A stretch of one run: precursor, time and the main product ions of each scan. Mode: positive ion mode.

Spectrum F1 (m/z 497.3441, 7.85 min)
95.0821 / 7.2; 98.9829 / 19.7; 168.1036 / 7.9; 175.1031 / 6.2; 177.1653 / 9.6; 178.1027 / 5.8; 180.1545 / 7.4; 199.1299 / 6.2; 282.2894 / 8.2; 357.3300 / 9.1; 429.0123 / 6.0; 435.1963 / 5.8; 441.3445 / 8.2; 441.3875 / 14.4; 457.3326 / 6.7; 459.3882 / 6.7; 494.4320 / 12.2; 494.5708 / 20.6; 495.3257 / 21.6; 495.5735 / 12.0; 495.8398 / 10.3; 497.3413 / 100.0

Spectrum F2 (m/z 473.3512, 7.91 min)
89.0570 / 27.3; 98.9836 / 29.6; 115.1073 / 15.1; 117.0898 / 15.5; 119.0861 / 19.2; 133.0743 / 11.5; 155.0983 / 9.8; 175.1042 / 9.4; 175.1388 / 11.1; 177.1128 / 13.8; 221.1409 / 10.4; 233.1708 / 12.1; 239.1537 / 10.1; 247.2518 / 16.2; 268.2800 / 10.8; 311.2913 / 100.0; 312.2991 / 34.0; 419.2378 / 9.8; 435.3611 / 14.5; 457.3902 / 10.1; 470.3775 / 12.8; 471.3269 / 36.4

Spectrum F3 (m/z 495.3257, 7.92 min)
98.9843 / 9.3; 107.0833 / 5.0; 123.1139 / 7.0; 133.0814 / 5.3; 136.0735 / 5.2; 177.1108 / 20.0; 206.1135 / 5.3; 231.1414 / 4.8; 249.0613 / 4.2; 265.1699 / 4.3; 284.1785 / 4.5; 297.0441 / 5.8; 311.3079 / 9.5; 312.3040 / 5.3; 373.3406 / 6.0; 443.4412 / 6.7; 451.7671 / 5.2; 459.2826 / 4.3; 484.2774 / 5.5; 492.4147 / 5.8; 492.5586 / 4.3; 495.3293 / 100.0

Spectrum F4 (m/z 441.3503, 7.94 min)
83.0854 / 3.3; 84.0871 / 3.8; 95.0860 / 3.6; 111.1314 / 3.3; 123.1142 / 3.2; 133.0974 / 3.2; 157.1181 / 2.6; 171.1513 / 4.3; 172.9897 / 2.9; 193.0878 / 2.7; 366.2431 / 3.2; 375.3349 / 2.9; 402.3404 / 3.2; 415.1522 / 2.5; 428.9743 / 3.0; 438.3412 / 2.9; 438.4991 / 2.6; 439.2393 / 4.7; 439.3521 / 2.9; 439.3861 / 2.7; 439.5232 / 4.5; 441.3535 / 100.0

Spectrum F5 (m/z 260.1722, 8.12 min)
87.0426 / 10.6; 128.0506 / 9.1; 146.0597 / 21.2; 147.0702 / 9.9; 175.0627 / 100.0; 177.0710 / 10.2; 188.0723 / 23.9; 189.1507 / 9.9; 190.0778 / 8.3; 258.2726 / 9.9

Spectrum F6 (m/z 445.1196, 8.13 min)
135.1108 / 4.8; 137.0972 / 4.4; 155.1792 / 4.4; 164.0870 / 9.0; 165.0917 / 100.0; 166.0924 / 11.7; 191.1061 / 12.0; 192.1198 / 5.4; 203.1091 / 6.2; 204.1134 / 4.4; 224.0672 / 8.8; 232.1392 / 5.0; 359.0287 / 9.8; 361.0216 / 4.8; 379.0385 / 5.4; 409.3357 / 4.8; 427.3479 / 18.0; 428.3623 / 15.8; 429.0918 / 17.2; 430.0825 / 6.2; 443.2975 / 4.7; 443.3427 / 9.2

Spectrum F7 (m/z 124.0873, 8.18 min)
123.0897 / 10.2; 123.7336 / 1.3; 124.0339 / 2.3; 124.0868 / 100.0

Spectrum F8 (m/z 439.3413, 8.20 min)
95.0857 / 3.7; 98.9827 / 4.5; 100.9762 / 3.9; 107.0881 / 4.6; 122.1086 / 5.2; 155.0156 / 4.3; 159.1147 / 3.6; 163.0192 / 5.8; 177.1580 / 4.8; 191.1032 / 3.3; 229.1597 / 3.3; 311.2045 / 4.3; 317.2093 / 3.3; 319.3389 / 3.1; 367.2016 / 3.4; 393.2235 / 3.7; 403.3457 / 3.6; 422.3785 / 3.6; 423.3202 / 5.4; 436.3711 / 4.0; 437.2362 / 6.0; 439.3402 / 100.0

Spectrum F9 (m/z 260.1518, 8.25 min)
81.0940 / 9.4; 129.0626 / 10.1; 130.0698 / 8.0; 146.0586 / 12.2; 147.0661 / 12.2; 175.0616 / 100.0; 176.0697 / 12.6; 178.0549 / 10.1; 188.0714 / 38.7; 241.1080 / 10.1; 248.7901 / 8.4; 250.1766 / 7.7; 258.2432 / 8.0

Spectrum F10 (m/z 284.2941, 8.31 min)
123.1167 / 7.0; 137.0603 / 6.1; 151.9251 / 8.0; 153.1338 / 9.3; 167.8608 / 7.3; 175.0622 / 6.1; 177.1693 / 9.3; 206.1832 / 8.3; 208.8851 / 7.3; 213.1652 / 8.9; 241.2495 / 6.4; 284.2969 / 100.0

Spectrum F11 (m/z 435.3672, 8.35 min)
85.1000 / 8.4; 98.9844 / 100.0; 116.9953 / 11.5; 144.0664 / 5.7; 164.9822 / 3.1; 178.1008 / 3.1; 190.8996 / 3.7; 194.9916 / 4.4; 228.0187 / 5.2; 229.0044 / 4.0; 239.1553 / 3.8; 267.1712 / 11.7; 269.1868 / 6.8; 281.1655 / 4.3; 301.1799 / 3.2; 352.3606 / 3.8; 396.1995 / 3.8; 418.2369 / 3.4; 418.3477 / 3.5; 419.3557 / 4.8; 433.2987 / 6.3; 433.3787 / 6.6

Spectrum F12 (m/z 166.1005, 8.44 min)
124.0867 / 50.6; 125.0849 / 8.4; 142.9696 / 7.7; 159.9757 / 3.8; 166.0984 / 100.0

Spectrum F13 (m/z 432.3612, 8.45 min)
98.9829 / 55.8; 116.9974 / 5.2; 117.0257 / 2.5; 137.1196 / 2.5; 151.0752 / 5.7; 152.0826 / 9.2; 164.0826 / 21.0; 165.0856 / 11.5; 180.9950 / 3.4; 189.0875 / 4.6; 191.0614 / 3.6; 191.1060 / 72.2; 192.1104 / 12.0; 194.0977 / 3.1; 197.0086 / 3.3; 203.1052 / 5.3; 204.1108 / 3.9; 205.1258 / 2.6; 267.1712 / 2.8; 415.3542 / 3.9; 430.2866 / 3.0; 432.3587 / 100.0

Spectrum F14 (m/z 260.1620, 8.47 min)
128.0594 / 0.9; 146.0560 / 1.6; 147.0658 / 1.7; 162.0549 / 0.8; 175.0620 / 11.8; 176.0645 / 0.9; 185.0690 / 0.8; 188.0733 / 4.4; 189.0761 / 2.9; 193.0096 / 1.0; 203.0893 / 0.7; 223.8723 / 1.0; 229.2237 / 1.8; 260.1635 / 100.0

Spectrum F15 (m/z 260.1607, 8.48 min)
87.0508 / 12.2; 146.0573 / 16.2; 147.0676 / 12.2; 160.0768 / 9.4; 172.0744 / 5.6; 174.0548 / 7.8; 175.0641 / 100.0; 176.0724 / 22.8; 188.0739 / 38.1; 199.1531 / 11.6; 202.0841 / 5.0; 233.1823 / 6.6

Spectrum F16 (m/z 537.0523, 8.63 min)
87.0456 / 15.0; 115.0763 / 19.5; 117.0900 / 100.0; 157.1205 / 12.6; 175.1302 / 34.5; 186.1284 / 24.3; 194.1564 / 9.9; 215.1449 / 20.1; 224.0588 / 10.5; 233.1808 / 16.2; 244.1678 / 11.4; 257.1149 / 12.3; 282.2791 / 59.5; 283.2789 / 8.7; 291.2122 / 14.4; 299.3040 / 17.7; 313.1824 / 9.9; 313.2072 / 11.1; 355.0768 / 13.5; 387.2513 / 9.6; 475.2951 / 18.0; 499.1250 / 9.3

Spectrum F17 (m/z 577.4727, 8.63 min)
131.1034 / 8.1; 175.1414 / 10.0; 263.2405 / 8.0; 279.2326 / 7.4; 283.1910 / 7.0; 293.2417 / 6.9; 335.2458 / 6.7; 339.3263 / 100.0; 340.3276 / 17.5; 352.2508 / 9.0; 391.3586 / 9.4; 403.3527 / 7.6; 441.3712 / 7.4; 541.4608 / 9.8; 557.4525 / 12.2; 559.4703 / 35.4; 560.4779 / 16.0; 561.4968 / 12.8; 575.3735 / 12.6; 575.4126 / 10.9; 575.4534 / 7.0; 577.4713 / 20.3

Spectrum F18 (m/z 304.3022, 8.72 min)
91.0527 / 4.1; 129.0662 / 4.8; 162.9046 / 5.2; 163.9120 / 5.2; 176.1157 / 2.9; 192.8320 / 6.0; 212.2361 / 5.2; 218.1044 / 2.8; 304.3000 / 100.0

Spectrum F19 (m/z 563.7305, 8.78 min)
81.0296 / 15.9; 117.0867 / 40.9; 127.0236 / 12.3; 157.1211 / 13.3; 168.1257 / 11.6; 177.1118 / 11.0; 186.1251 / 18.9; 215.1426 / 14.0; 255.1527 / 16.6; 273.1598 / 14.6; 282.1903 / 11.0; 282.2802 / 45.8; 296.0796 / 15.0; 299.3140 / 13.0; 309.3234 / 18.3; 310.3094 / 26.9; 311.3167 / 15.0; 545.5050 / 18.9; 560.4657 / 12.3; 561.3265 / 100.0; 561.4197 / 18.9; 561.4968 / 13.0

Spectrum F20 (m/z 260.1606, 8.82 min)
119.0664 / 1.3; 131.9482 / 1.0; 147.0703 / 4.4; 150.1011 / 2.3; 172.0778 / 1.1; 175.0628 / 12.7; 176.0687 / 1.8; 184.0759 / 0.9; 188.0689 / 8.6; 189.0738 / 2.9; 191.0253 / 1.1; 202.0701 / 0.7; 209.8831 / 1.3; 224.0530 / 1.1; 231.1200 / 1.1; 246.0405 / 0.9; 260.1639 / 100.0

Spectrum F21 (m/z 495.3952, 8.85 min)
87.0426 / 4.1; 98.9837 / 100.0; 100.9873 / 7.6; 115.0755 / 4.6; 116.9949 / 7.6; 121.0987 / 4.1; 162.8872 / 4.6; 229.0507 / 5.9; 229.1308 / 4.2; 267.1723 / 26.5; 268.1747 / 7.8; 285.1882 / 4.9; 289.1541 / 8.8; 339.8980 / 4.7; 373.2654 / 4.6; 435.3625 / 13.9; 436.3614 / 11.7; 457.3367 / 9.0; 473.8650 / 7.4; 475.4680 / 7.6; 493.2070 / 5.9; 493.4147 / 5.9

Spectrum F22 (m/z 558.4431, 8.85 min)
81.0294 / 13.8; 87.0411 / 11.7; 98.9868 / 20.1; 115.0730 / 27.9; 117.0904 / 99.7; 123.0901 / 12.0; 124.0855 / 100.0; 125.0896 / 17.7; 126.0663 / 10.8; 157.1024 / 15.9; 175.1307 / 37.4; 175.1562 / 12.0; 186.1236 / 20.1; 233.1778 / 29.6; 234.1842 / 17.1; 371.3277 / 13.5; 415.3933 / 10.8; 429.3804 / 10.8; 496.3212 / 11.1; 555.4497 / 15.9; 555.6150 / 10.8; 556.4485 / 16.2

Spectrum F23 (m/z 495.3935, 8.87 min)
80.9708 / 2.8; 85.0971 / 3.2; 97.0631 / 2.7; 98.9836 / 100.0; 103.0388 / 2.7; 111.1136 / 2.7; 116.9925 / 8.1; 163.1455 / 2.3; 254.0592 / 3.8; 267.1718 / 19.3; 268.1740 / 6.2; 364.0909 / 2.4; 393.1741 / 2.4; 435.3625 / 12.3; 436.3671 / 7.8; 453.3300 / 5.4; 457.2924 / 3.1; 457.3382 / 6.8; 477.4139 / 3.6; 491.5620 / 2.9; 492.5762 / 3.6; 493.5403 / 4.7

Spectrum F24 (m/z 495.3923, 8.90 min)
80.9726 / 1.8; 85.0982 / 3.8; 98.9835 / 100.0; 100.9927 / 2.5; 115.0683 / 2.0; 116.9774 / 1.9; 116.9940 / 1.7; 152.0505 / 1.8; 176.0235 / 1.8; 189.0406 / 2.6; 205.1136 / 1.7; 223.1715 / 2.7; 230.1357 / 1.8; 257.1434 / 2.7; 267.1771 / 14.4; 268.1751 / 10.5; 286.0302 / 1.9; 332.0612 / 2.1; 359.2352 / 1.9; 435.3582 / 14.2; 436.3607 / 5.6; 457.3408 / 6.2

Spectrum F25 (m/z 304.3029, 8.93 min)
80.0514 / 7.5; 151.0902 / 3.4; 161.8287 / 5.5; 201.1314 / 2.8; 259.1142 / 2.9; 273.1342 / 3.1; 304.2993 / 100.0

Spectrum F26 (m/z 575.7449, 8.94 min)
81.0302 / 25.7; 99.0790 / 28.6; 101.0960 / 17.1; 117.0904 / 100.0; 142.0604 / 16.1; 143.0890 / 20.7; 157.1029 / 25.0; 175.1339 / 69.1; 186.1236 / 63.1; 188.0935 / 15.5; 215.1451 / 23.0; 233.1747 / 44.7; 244.1649 / 30.3; 255.1529 / 22.4; 273.1928 / 15.5; 279.2339 / 22.7; 291.2230 / 28.0; 313.1972 / 23.7; 352.2490 / 17.1; 405.3746 / 16.1; 560.4749 / 17.4; 573.3834 / 29.3

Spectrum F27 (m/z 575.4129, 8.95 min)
79.0649 / 12.2; 81.0320 / 20.7; 98.9827 / 12.6; 101.0953 / 18.2; 115.0748 / 17.6; 117.0908 / 100.0; 145.1049 / 10.8; 146.1109 / 21.1; 157.0978 / 14.3; 175.1321 / 62.1; 186.1229 / 35.8; 215.1471 / 11.2; 233.1767 / 35.6; 244.1682 / 10.4; 262.1995 / 9.9; 313.1973 / 14.1; 477.3880 / 11.6; 487.3161 / 15.1; 534.3682 / 13.0; 559.4713 / 18.6; 573.3596 / 28.6; 575.4078 / 28.1

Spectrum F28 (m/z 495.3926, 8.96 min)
90.9768 / 2.4; 98.1005 / 2.5; 98.9837 / 100.0; 111.1131 / 2.1; 112.1163 / 2.8; 116.9913 / 6.0; 147.1145 / 2.1; 182.1290 / 2.8; 189.1331 / 2.0; 205.1070 / 2.3; 267.1643 / 8.3; 268.1729 / 3.9; 284.8209 / 2.9; 311.1669 / 2.1; 353.2750 / 3.0; 375.2574 / 2.0; 413.2508 / 2.4; 435.3521 / 13.0; 436.3603 / 6.0; 443.2280 / 2.0; 457.3366 / 8.0; 474.1906 / 2.0

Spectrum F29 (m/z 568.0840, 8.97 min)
99.0786 / 12.4; 108.0856 / 24.0; 117.0891 / 100.0; 146.1114 / 38.8; 157.1260 / 27.0; 175.1303 / 59.8; 233.1723 / 24.0; 280.2635 / 17.9; 281.2962 / 22.6; 282.2797 / 77.1; 283.2793 / 54.8; 285.2457 / 12.4; 299.3073 / 14.6; 300.3024 / 24.5; 309.3258 / 16.5; 310.3115 / 68.8; 311.3145 / 43.3; 327.3349 / 27.3; 548.4961 / 14.6; 549.5060 / 13.8; 565.5646 / 98.6; 566.5681 / 87.9

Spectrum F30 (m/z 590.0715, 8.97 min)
103.0727 / 37.3; 117.0892 / 86.0; 175.1203 / 20.7; 182.1206 / 26.7; 186.1259 / 41.3; 195.1258 / 20.0; 229.1888 / 29.3; 229.9256 / 25.3; 233.1719 / 30.0; 247.8243 / 29.3; 291.2116 / 22.7; 310.3122 / 76.7; 338.2964 / 30.0; 371.2416 / 26.0; 550.5198 / 38.0; 551.5124 / 22.0; 563.3736 / 38.0; 564.8777 / 20.7; 569.5396 / 38.7; 587.4182 / 32.0; 587.5433 / 100.0; 588.4874 / 35.3

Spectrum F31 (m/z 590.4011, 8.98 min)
81.0322 / 9.9; 117.0892 / 5.3; 119.0890 / 6.5; 124.0766 / 4.4; 173.1143 / 7.5; 194.1084 / 5.0; 301.2903 / 4.5; 310.2923 / 6.2; 310.3076 / 6.3; 327.3335 / 6.5; 356.0764 / 4.8; 364.0674 / 4.8; 471.0427 / 4.7; 473.0849 / 5.3; 490.3979 / 4.5; 569.5402 / 5.9; 587.4884 / 6.2; 587.5472 / 18.2; 588.4084 / 4.5; 588.4918 / 5.9; 588.5496 / 12.2; 590.3986 / 100.0

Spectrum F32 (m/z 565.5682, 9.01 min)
99.0801 / 4.0; 108.0826 / 3.9; 117.0910 / 12.2; 146.1131 / 5.2; 175.1335 / 17.1; 233.1731 / 8.0; 234.1712 / 3.5; 281.2950 / 17.8; 282.2775 / 65.8; 283.2830 / 22.6; 284.2845 / 3.5; 291.2179 / 9.9; 299.3085 / 11.3; 300.3088 / 4.9; 309.3259 / 14.5; 310.3094 / 72.7; 311.3132 / 22.2; 327.3384 / 22.1; 328.3357 / 4.2; 562.3560 / 6.1; 563.3895 / 3.4; 565.5701 / 100.0

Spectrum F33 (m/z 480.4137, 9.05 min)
85.1007 / 7.7; 95.0887 / 6.2; 98.9839 / 100.0; 99.9896 / 5.7; 131.0833 / 5.2; 133.0876 / 10.7; 179.0907 / 5.7; 208.0616 / 6.2; 232.1392 / 6.2; 241.2785 / 8.2; 245.1173 / 6.2; 254.2431 / 7.5; 267.1686 / 10.0; 268.8481 / 6.2; 283.1213 / 8.0; 299.2822 / 5.2; 299.8158 / 6.0; 311.1416 / 6.2; 436.3456 / 11.2; 436.3764 / 9.5; 439.3181 / 14.0; 478.4405 / 5.5

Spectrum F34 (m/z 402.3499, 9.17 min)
80.9514 / 2.4; 83.0865 / 2.4; 99.1173 / 1.8; 123.0471 / 4.1; 135.9843 / 2.5; 136.0505 / 5.6; 137.0581 / 16.1; 138.0656 / 9.0; 150.0658 / 4.9; 151.0767 / 3.4; 152.0727 / 2.3; 160.0848 / 1.7; 162.9163 / 2.1; 177.0898 / 21.2; 191.1118 / 3.5; 192.1200 / 3.3; 233.0375 / 2.7; 355.6952 / 1.8; 359.2789 / 1.8; 384.0959 / 1.8; 400.3108 / 5.2; 402.3493 / 100.0

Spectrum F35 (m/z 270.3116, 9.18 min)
83.0863 / 3.7; 105.9172 / 2.8; 108.0455 / 2.8; 130.0710 / 5.4; 156.0127 / 5.6; 227.2621 / 5.3; 241.9032 / 4.4; 254.1117 / 5.1; 270.3145 / 100.0

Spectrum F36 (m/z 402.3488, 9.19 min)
79.0537 / 1.9; 83.0799 / 2.0; 85.1005 / 1.7; 97.0997 / 3.5; 121.0576 / 3.0; 123.0413 / 3.3; 135.0827 / 1.7; 136.0299 / 1.7; 136.0509 / 13.1; 137.0582 / 20.8; 138.0664 / 12.3; 148.0066 / 1.8; 149.0551 / 1.9; 150.0654 / 9.9; 150.1042 / 1.8; 177.0906 / 37.1; 191.1059 / 5.6; 351.9737 / 1.9; 400.2719 / 3.7; 400.3119 / 2.3; 400.3564 / 1.9; 402.3496 / 100.0

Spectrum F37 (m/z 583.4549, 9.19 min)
98.9865 / 4.1; 101.0937 / 3.1; 115.0799 / 3.1; 117.0906 / 4.9; 139.0763 / 3.7; 155.0755 / 3.7; 163.1114 / 3.3; 166.1310 / 4.5; 204.1534 / 3.3; 268.1457 / 3.4; 281.2457 / 3.3; 282.2813 / 3.1; 299.2574 / 3.4; 305.8761 / 3.7; 325.2908 / 4.7; 344.2874 / 3.5; 435.3572 / 3.6; 436.3760 / 4.2; 580.0440 / 3.7; 580.5601 / 3.5; 581.4690 / 9.4; 583.4547 / 100.0

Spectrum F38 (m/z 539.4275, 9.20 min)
101.0961 / 3.8; 169.0588 / 3.2; 195.1139 / 3.2; 198.9022 / 4.5; 268.9865 / 3.1; 282.2801 / 16.6; 283.2772 / 3.4; 284.2973 / 4.4; 299.3035 / 12.8; 300.3199 / 4.8; 355.0662 / 4.1; 491.2163 / 3.8; 499.2605 / 3.5; 536.4502 / 4.1; 536.5723 / 3.8; 536.6179 / 4.8; 536.7375 / 3.4; 536.8561 / 3.5; 537.2488 / 7.5; 537.4824 / 3.8; 537.5325 / 31.4; 539.4299 / 100.0

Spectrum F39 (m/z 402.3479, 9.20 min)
87.0443 / 6.8; 124.0501 / 6.5; 136.1553 / 14.3; 137.0592 / 50.6; 138.0642 / 5.5; 149.0957 / 8.1; 150.0646 / 14.9; 177.0883 / 45.8; 178.0860 / 5.8; 200.0804 / 9.4; 207.1249 / 7.8; 240.1929 / 8.1; 242.2853 / 7.8; 271.1451 / 6.2; 327.2481 / 7.8; 340.3537 / 7.5; 360.2932 / 6.2; 384.3707 / 5.8; 400.2469 / 20.1; 400.3294 / 21.8; 400.3956 / 10.7; 402.3513 / 100.0

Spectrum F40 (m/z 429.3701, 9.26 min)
90.9749 / 15.1; 111.1133 / 13.2; 134.1013 / 12.1; 137.0598 / 33.6; 149.0930 / 32.4; 151.0763 / 26.8; 157.0639 / 12.1; 165.0583 / 13.6; 165.0907 / 100.0; 167.0689 / 35.1; 175.1114 / 19.6; 177.0921 / 26.8; 189.1019 / 13.6; 191.1071 / 17.7; 203.1112 / 26.8; 219.1314 / 20.4; 233.1499 / 14.7; 289.2170 / 14.7; 306.2184 / 12.8; 427.2004 / 13.6; 427.3023 / 44.5; 429.3765 / 88.3

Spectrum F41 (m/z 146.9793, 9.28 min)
102.0512 / 3.5; 103.0467 / 10.5; 104.0445 / 12.7; 105.0429 / 3.5; 121.0760 / 6.9; 121.9634 / 11.1; 123.9635 / 100.0; 124.9688 / 3.5; 125.9643 / 2.9; 129.0271 / 3.8; 130.0233 / 5.6; 131.9639 / 6.3; 133.9615 / 14.0; 146.9806 / 31.5

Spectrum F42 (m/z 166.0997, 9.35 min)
83.0589 / 6.0; 84.0444 / 3.6; 84.0615 / 5.0; 85.0412 / 2.4; 98.0733 / 2.7; 107.0618 / 4.5; 122.0826 / 3.5; 124.0873 / 75.2; 125.0738 / 12.3; 125.1058 / 5.2; 138.0520 / 3.5; 140.0805 / 2.3; 147.0905 / 3.2; 148.0574 / 3.8; 149.0658 / 2.8; 150.0983 / 1.8; 166.0969 / 100.0

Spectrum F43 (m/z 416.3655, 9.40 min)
80.9465 / 7.2; 92.0551 / 8.3; 119.0837 / 14.4; 123.0798 / 8.3; 124.0875 / 10.8; 133.0985 / 8.7; 139.0736 / 8.3; 147.1119 / 9.4; 151.0760 / 100.0; 152.0795 / 8.7; 165.0927 / 23.8; 165.1588 / 9.7; 177.0942 / 11.5; 178.0911 / 11.2; 187.1068 / 9.0; 191.1085 / 40.8; 193.1149 / 8.7; 323.2903 / 6.9; 336.3232 / 10.1; 341.2800 / 7.2; 397.2935 / 8.3; 414.2995 / 13.0

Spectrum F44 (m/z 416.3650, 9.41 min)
80.9468 / 4.9; 119.0862 / 7.8; 123.0699 / 5.6; 133.0854 / 5.3; 150.0661 / 17.9; 151.0406 / 5.1; 151.0748 / 94.2; 152.0813 / 10.9; 153.0881 / 4.9; 162.0702 / 5.1; 164.0761 / 7.0; 165.0921 / 5.3; 177.0933 / 9.1; 179.1045 / 5.6; 191.1060 / 32.7; 192.1102 / 9.3; 215.1747 / 5.3; 280.0169 / 5.1; 288.1408 / 6.0; 414.2996 / 10.3; 414.3377 / 7.6; 416.3634 / 100.0

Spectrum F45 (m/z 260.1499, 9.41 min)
90.9748 / 6.3; 119.0733 / 6.9; 137.1307 / 4.8; 146.0411 / 5.7; 146.0641 / 14.1; 147.0668 / 24.5; 158.0685 / 8.7; 159.0660 / 7.5; 174.8860 / 6.3; 175.0625 / 100.0; 176.0644 / 10.2; 188.0697 / 49.4; 189.0778 / 5.7; 190.0847 / 12.0; 219.1311 / 9.6; 230.1514 / 6.6; 231.8913 / 6.9; 258.1759 / 14.4; 258.2752 / 9.0

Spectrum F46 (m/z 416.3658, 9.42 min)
83.0881 / 3.5; 107.0490 / 2.3; 111.1171 / 3.6; 119.0825 / 7.3; 135.1143 / 2.1; 150.0659 / 17.7; 151.0753 / 79.6; 152.0827 / 16.4; 153.0726 / 3.0; 161.0571 / 3.3; 163.0807 / 3.9; 165.0929 / 3.5; 168.0378 / 2.3; 177.0888 / 3.5; 187.1091 / 2.2; 191.1075 / 26.4; 192.1100 / 4.2; 205.1270 / 7.1; 206.1264 / 5.7; 219.1408 / 2.4; 233.1564 / 2.5; 416.3631 / 100.0

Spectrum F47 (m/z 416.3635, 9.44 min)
99.1151 / 4.2; 119.0831 / 2.6; 122.0717 / 5.1; 123.0797 / 5.5; 138.0686 / 5.5; 149.0996 / 2.5; 150.0667 / 17.0; 151.0752 / 65.3; 152.0789 / 19.3; 153.0892 / 2.1; 161.0923 / 3.0; 163.0747 / 2.8; 177.0939 / 5.5; 179.0924 / 1.9; 187.1477 / 2.1; 191.1056 / 18.7; 192.1079 / 4.9; 205.1222 / 3.5; 305.2495 / 3.1; 373.2320 / 1.9; 379.2986 / 2.1; 416.3645 / 100.0

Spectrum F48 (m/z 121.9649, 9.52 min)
98.9518 / 5.3; 121.9652 / 100.0

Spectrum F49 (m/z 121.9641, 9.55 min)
96.0603 / 9.0; 103.9910 / 7.3; 106.0682 / 12.2; 121.9656 / 100.0

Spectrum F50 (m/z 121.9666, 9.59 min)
103.9545 / 4.2; 121.9667 / 100.0

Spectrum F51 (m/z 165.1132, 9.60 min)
83.0563 / 6.8; 107.0661 / 8.4; 124.0844 / 100.0; 125.0784 / 7.8; 136.0513 / 7.4; 148.0827 / 9.4; 149.0837 / 14.2; 165.1097 / 57.6

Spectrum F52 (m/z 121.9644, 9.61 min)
121.0751 / 7.1; 121.9653 / 100.0; 122.0630 / 3.4; 122.0998 / 3.4

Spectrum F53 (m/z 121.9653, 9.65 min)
83.0633 / 7.2; 121.9657 / 100.0

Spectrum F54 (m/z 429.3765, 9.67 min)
80.9464 / 9.5; 137.0941 / 8.9; 139.0748 / 7.1; 149.0952 / 6.8; 150.1003 / 7.1; 151.1489 / 8.9; 159.1066 / 7.7; 162.1326 / 8.6; 163.1101 / 27.0; 164.0835 / 16.3; 165.0886 / 58.7; 175.1130 / 7.7; 177.0901 / 8.0; 189.0923 / 8.3; 275.2013 / 7.1; 288.2375 / 8.6; 303.2251 / 8.3; 354.2989 / 7.7; 401.3917 / 8.9; 427.1995 / 13.1; 427.2988 / 38.3; 429.3736 / 100.0

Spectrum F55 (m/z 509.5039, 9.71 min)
111.0815 / 6.2; 183.9422 / 7.1; 253.2458 / 11.2; 254.2462 / 56.4; 255.2095 / 8.6; 271.2726 / 43.6; 281.3011 / 19.3; 282.2757 / 70.2; 284.2859 / 11.9; 299.3041 / 13.1; 310.3058 / 11.7; 311.2987 / 16.7; 341.1719 / 7.4; 449.2246 / 7.6; 465.3881 / 7.6; 500.9096 / 7.9; 500.9747 / 7.4; 506.9825 / 7.1; 507.2567 / 7.6; 507.3295 / 11.9; 507.4773 / 9.3; 509.5105 / 100.0

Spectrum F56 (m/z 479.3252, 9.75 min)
98.9828 / 8.6; 113.0659 / 5.1; 124.9340 / 8.3; 142.9515 / 3.8; 143.1525 / 6.3; 253.0464 / 3.4; 273.1181 / 3.0; 285.1833 / 5.8; 312.1309 / 3.0; 371.1106 / 3.5; 371.2320 / 2.8; 415.9734 / 2.4; 435.3602 / 4.6; 436.3475 / 2.2; 474.1440 / 2.3; 476.3923 / 2.4; 477.2427 / 2.3; 477.4242 / 3.4; 479.3186 / 100.0

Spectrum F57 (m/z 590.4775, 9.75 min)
109.1047 / 20.4; 141.0874 / 16.8; 156.1044 / 15.8; 164.1068 / 13.8; 174.1052 / 18.9; 215.1016 / 14.3; 254.0616 / 13.3; 273.0043 / 12.8; 285.2496 / 17.4; 290.9880 / 13.3; 324.2491 / 12.2; 357.1634 / 12.8; 409.2752 / 24.5; 432.3872 / 12.8; 446.9905 / 11.7; 544.4833 / 13.8; 574.4870 / 12.8; 587.4456 / 11.7; 587.5361 / 100.0; 588.4017 / 99.0; 588.5531 / 78.0; 588.8846 / 33.7

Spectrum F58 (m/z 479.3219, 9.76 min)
98.9848 / 31.0; 119.0783 / 2.1; 124.9328 / 7.5; 132.9864 / 2.5; 133.0657 / 2.1; 165.0636 / 2.4; 167.0757 / 4.2; 177.1180 / 6.8; 190.1319 / 2.6; 198.0204 / 2.3; 239.1449 / 2.0; 268.1812 / 2.1; 285.0819 / 2.8; 300.7816 / 2.6; 311.1391 / 6.4; 359.2231 / 4.4; 435.3701 / 2.5; 436.3467 / 2.6; 436.9728 / 3.9; 440.3308 / 2.8; 477.3018 / 3.2; 479.3265 / 100.0

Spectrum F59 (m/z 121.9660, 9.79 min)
82.0651 / 4.1; 121.9648 / 100.0

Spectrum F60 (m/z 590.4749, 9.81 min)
90.9750 / 6.8; 121.1000 / 9.0; 145.1022 / 10.7; 159.1960 / 9.3; 202.1003 / 6.5; 291.2393 / 7.0; 309.3274 / 6.8; 310.3135 / 15.5; 425.3384 / 7.6; 475.2520 / 7.0; 523.4585 / 12.7; 546.9962 / 7.3; 570.5145 / 8.7; 576.7701 / 9.6; 587.4131 / 10.4; 587.4559 / 8.7; 587.5458 / 61.4; 588.3832 / 10.4; 588.4252 / 9.9; 588.5129 / 21.7; 588.5501 / 42.0; 590.4805 / 100.0

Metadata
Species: Homo sapiens
Acquired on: maXis impact HD
Preparation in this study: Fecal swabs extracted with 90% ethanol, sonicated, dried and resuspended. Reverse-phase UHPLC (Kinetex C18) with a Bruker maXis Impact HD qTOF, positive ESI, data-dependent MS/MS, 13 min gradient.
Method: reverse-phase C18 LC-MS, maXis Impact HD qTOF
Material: stool (fecal swab)
Extract: 90% ethanol-water
Project: American Gut Phase 1 - Metabolomics
MassIVE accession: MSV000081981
